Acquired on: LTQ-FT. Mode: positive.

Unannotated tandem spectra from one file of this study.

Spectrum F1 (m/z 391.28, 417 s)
Medium, 4–15 %: [166.82; 214.36; 216.11; 222.21; 301.39; 345.90; 351.08; 363.77; 372.31; 375.32]
Strong, 15–50 %: [168.02; 261.03; 278.98; 279.97; 302.78; 304.79]
Very strong, > 50 %: [149.03; 150.02]

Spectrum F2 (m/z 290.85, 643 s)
Very strong, > 50 %: [206.77]

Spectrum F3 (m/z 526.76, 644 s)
Weak, ≤ 4 %: [458.77]
Medium, 4–15 %: [290.85; 358.71; 374.67; 457.88; 479.92]
Strong, 15–50 %: [370.92; 442.14]
Very strong, > 50 %: [442.74]

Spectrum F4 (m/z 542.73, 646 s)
Weak, ≤ 4 %: [473.86]
Medium, 4–15 %: [290.72; 374.57; 456.68; 495.89; 496.83]
Strong, 15–50 %: [386.88; 457.91]
Very strong, > 50 %: [458.64]

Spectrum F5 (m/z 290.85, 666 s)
Very strong, > 50 %: [206.81]

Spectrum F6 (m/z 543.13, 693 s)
Very strong, > 50 %: [381.10]

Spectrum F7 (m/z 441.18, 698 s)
Weak, ≤ 4 %: [272.09]
Medium, 4–15 %: [184.02; 423.14]
Very strong, > 50 %: [240.11; 258.15; 287.16]

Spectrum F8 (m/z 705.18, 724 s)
Medium, 4–15 %: [363.06; 381.15]
Strong, 15–50 %: [525.15]
Very strong, > 50 %: [543.28]

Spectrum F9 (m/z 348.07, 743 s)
Medium, 4–15 %: [118.97]
Very strong, > 50 %: [135.94]

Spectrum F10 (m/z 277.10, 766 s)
Medium, 4–15 %: [130.04; 259.10; 260.12]
Very strong, > 50 %: [147.92]

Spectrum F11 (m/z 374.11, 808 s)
Medium, 4–15 %: [136.01; 165.06; 356.31]
Strong, 15–50 %: [310.21]
Very strong, > 50 %: [181.97]

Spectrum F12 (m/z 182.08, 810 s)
Strong, 15–50 %: [136.04]
Very strong, > 50 %: [164.93]

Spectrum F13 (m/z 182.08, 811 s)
Strong, 15–50 %: [135.97]
Very strong, > 50 %: [164.93]

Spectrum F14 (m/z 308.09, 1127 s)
Medium, 4–15 %: [162.03; 162.94; 233.11; 234.07; 291.11; 292.16]
Strong, 15–50 %: [163.99; 178.99; 179.98; 235.04]
Very strong, > 50 %: [181.06]

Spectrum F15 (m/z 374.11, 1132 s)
Medium, 4–15 %: [164.91; 310.24]
Very strong, > 50 %: [182.04]

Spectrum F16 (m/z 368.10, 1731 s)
Medium, 4–15 %: [252.13]
Very strong, > 50 %: [206.05]

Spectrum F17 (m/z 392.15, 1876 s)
Medium, 4–15 %: [317.16; 374.14]
Strong, 15–50 %: [263.09]
Very strong, > 50 %: [245.09]

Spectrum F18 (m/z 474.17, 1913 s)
Weak, ≤ 4 %: [455.68]
Medium, 4–15 %: [430.55]
Strong, 15–50 %: [345.25; 456.31]
Very strong, > 50 %: [327.11]

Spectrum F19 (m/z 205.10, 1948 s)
Very strong, > 50 %: [188.05]

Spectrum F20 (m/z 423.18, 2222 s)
Weak, ≤ 4 %: [293.17; 406.24]
Medium, 4–15 %: [349.13]
Strong, 15–50 %: [277.11]
Very strong, > 50 %: [295.01]

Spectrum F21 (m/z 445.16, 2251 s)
Weak, ≤ 4 %: [325.26; 365.25]
Medium, 4–15 %: [283.25]
Strong, 15–50 %: [301.23; 315.22; 385.16]
Very strong, > 50 %: [343.26; 383.25; 427.25]

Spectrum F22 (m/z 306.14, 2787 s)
Medium, 4–15 %: [121.98; 167.08; 184.98; 270.22]
Very strong, > 50 %: [288.12]

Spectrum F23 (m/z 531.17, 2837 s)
Medium, 4–15 %: [174.97]
Strong, 15–50 %: [207.11; 351.05]
Very strong, > 50 %: [369.09]

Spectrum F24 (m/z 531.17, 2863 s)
Medium, 4–15 %: [175.03]
Strong, 15–50 %: [207.09; 351.05]
Very strong, > 50 %: [369.06]

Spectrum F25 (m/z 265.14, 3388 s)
Medium, 4–15 %: [123.08; 137.18; 168.93; 171.09; 174.99; 181.10; 198.08; 204.91; 211.33; 219.12; 220.03; 221.17; 229.19; 234.12; 236.15; 237.15; 248.02]
Very strong, > 50 %: [247.13]

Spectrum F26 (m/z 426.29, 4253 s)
Medium, 4–15 %: [145.08; 280.98; 338.07; 362.32; 368.12; 385.56; 391.14]
Strong, 15–50 %: [296.10; 308.19; 325.81; 363.35]
Very strong, > 50 %: [408.29]

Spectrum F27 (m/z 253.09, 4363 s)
Weak, ≤ 4 %: [152.03; 168.08; 197.09; 206.12; 211.10; 217.22; 218.08; 225.19; 226.13; 237.00; 238.07; 239.26]
Medium, 4–15 %: [150.98; 235.93]
Very strong, > 50 %: [253.09]

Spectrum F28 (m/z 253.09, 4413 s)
Weak, ≤ 4 %: [128.99; 152.03; 157.13; 185.08; 197.22; 225.07; 236.09; 238.09; 239.09]
Medium, 4–15 %: [151.05]
Very strong, > 50 %: [253.09]

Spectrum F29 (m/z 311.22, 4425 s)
Weak, ≤ 4 %: [253.17]
Medium, 4–15 %: [175.09; 251.25; 265.32; 269.92; 275.24; 283.18; 290.75]
Very strong, > 50 %: [293.22]

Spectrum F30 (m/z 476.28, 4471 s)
Medium, 4–15 %: [458.26]
Very strong, > 50 %: [335.37]
